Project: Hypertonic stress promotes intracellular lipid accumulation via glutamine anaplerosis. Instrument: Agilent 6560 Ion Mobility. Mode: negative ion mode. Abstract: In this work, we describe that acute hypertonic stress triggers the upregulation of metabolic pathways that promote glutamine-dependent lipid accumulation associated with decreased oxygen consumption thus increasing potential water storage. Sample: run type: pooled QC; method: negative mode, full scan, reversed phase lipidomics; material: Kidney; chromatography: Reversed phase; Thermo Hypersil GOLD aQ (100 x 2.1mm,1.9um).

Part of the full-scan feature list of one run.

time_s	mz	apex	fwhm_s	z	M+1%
324	301.2169	6.6e4	9	1	24
324	578.3535	5.9e4	10	1	35
327	417.2852	3.1e4	10	1	33
328	524.3351	2.2e5	9	1	27
328	592.3611	6.6e4	19	1	37
328	464.3142	3.6e4	9	1	30
329	473.2820	6.5e4	10	1	30
333	1007.7024	4.8e4	8	1	56
334	526.3513	2.0e6	10	1	25
334	466.3299	2.3e5	10	1	26
336	505.3118	2.6e4	25	-	-
337	409.2719	5.5e4	9	1	24
337	554.3440	2.5e4	8	1	34
338	443.3007	4.8e4	11	1	30
339	436.2831	5.4e5	10	1	25
339	550.3504	4.9e4	11	1	34
340	599.3194	3.2e5	11	1	33
343	438.2986	5.1e5	10	1	24
345	552.3668	6.5e5	11	1	32
345	492.3450	6.9e4	11	1	27
348	504.3089	8.8e4	24	-	-
350	462.2985	1.8e5	11	1	26
350	489.2768	9.5e4	10	1	33
350	524.2991	5.3e4	20	1	30
351	277.2170	6.9e4	9	1	23
352	511.3034	3.0e4	9	-	-
354	464.3142	2.9e5	10	1	25
355	327.2328	4.6e5	8	1	23
355	283.2428	9.5e4	8	1	24
359	568.3613	1.2e5	10	1	34
366	253.2171	1.1e5	9	1	18
366	523.3481	3.6e4	10	1	41
368	530.3245	1.1e5	12	1	32
373	303.2329	1.1e6	8	1	22
373	473.2817	3.9e4	35	-	-
373	259.2431	3.0e4	8	1	22
374	826.5954	4.3e4	8	1	57
375	568.3619	1.6e6	10	1	28
375	508.3402	1.6e5	10	1	28
375	1091.7230	3.0e4	8	1	56
383	329.2483	2.0e5	8	1	25
384	594.3769	1.7e5	11	1	33
385	480.3095	1.7e6	10	1	25
385	961.6243	4.2e4	8	1	54
389	279.2326	1.1e5	16	1	22
394	506.3255	1.1e5	23	1	28
395	463.2882	3.6e4	9	1	30
407	329.2484	6.2e4	8	1	22
409	279.2328	1.3e5	8	1	24
409	552.3664	3.4e4	10	1	35
415	554.3823	4.4e5	10	1	33
415	305.2483	1.1e5	10	1	22
415	494.3609	4.1e4	10	1	30
417	532.3401	6.4e4	12	1	31
420	464.3141	1.4e5	10	1	28
426	466.3297	2.5e5	10	1	28
433	305.2485	4.3e5	8	1	23
434	639.5737	4.2e4	8	1	45
438	331.2638	1.1e5	7	1	24
439	255.2328	2.2e5	9	1	20
451	325.1843	5.3e4	9	1	22
451	655.4207	4.0e4	8	1	40
451	113.0605	3.1e4	30	-	-
452	281.2487	7.6e5	10	1	19
452	473.2818	7.4e4	24	1	30
452	311.1685	4.5e4	9	1	22
452	185.0276	3.2e4	9	-	-
460	596.3925	4.8e4	9	1	35
462	465.3043	4.1e5	9	1	31
470	307.2640	1.1e5	9	1	22
473	465.4304	3.4e4	17	1	36
475	622.4081	4.1e4	15	1	37
485	269.2484	2.7e5	9	1	19
485	534.3558	1.2e5	10	1	32
500	333.2797	3.6e4	8	1	29
502	492.3453	4.3e4	11	1	29
529	283.2641	3.6e5	9	1	20
529	473.2814	4.2e4	16	1	29
538	309.2795	1.1e5	8	1	21
555	650.4392	2.8e4	12	1	47
556	335.2952	2.5e4	8	1	23
573	297.2799	6.5e5	9	1	21
573	655.4205	8.0e4	7	1	44
573	473.2815	6.0e4	11	1	34
573	325.1843	3.4e4	7	-	-
573	165.0189	3.1e4	8	-	-
573	311.1684	2.6e4	8	-	-
575	248.9724	1.7e5	305	1	4
588	836.5636	2.8e4	9	1	53
588	791.4857	2.6e4	17	1	49
595	507.4774	4.0e4	13	1	36
611	717.4708	3.2e4	21	1	47
621	337.3108	3.3e4	12	1	26
624	537.4879	2.6e4	12	1	34
627	776.4977	8.2e4	8	1	45
628	905.5168	2.6e4	9	1	52
634	691.4542	3.7e4	8	1	44
636	652.4549	4.2e4	10	1	36
642	717.4704	3.3e5	8	1	41
642	767.4857	5.4e4	9	1	50
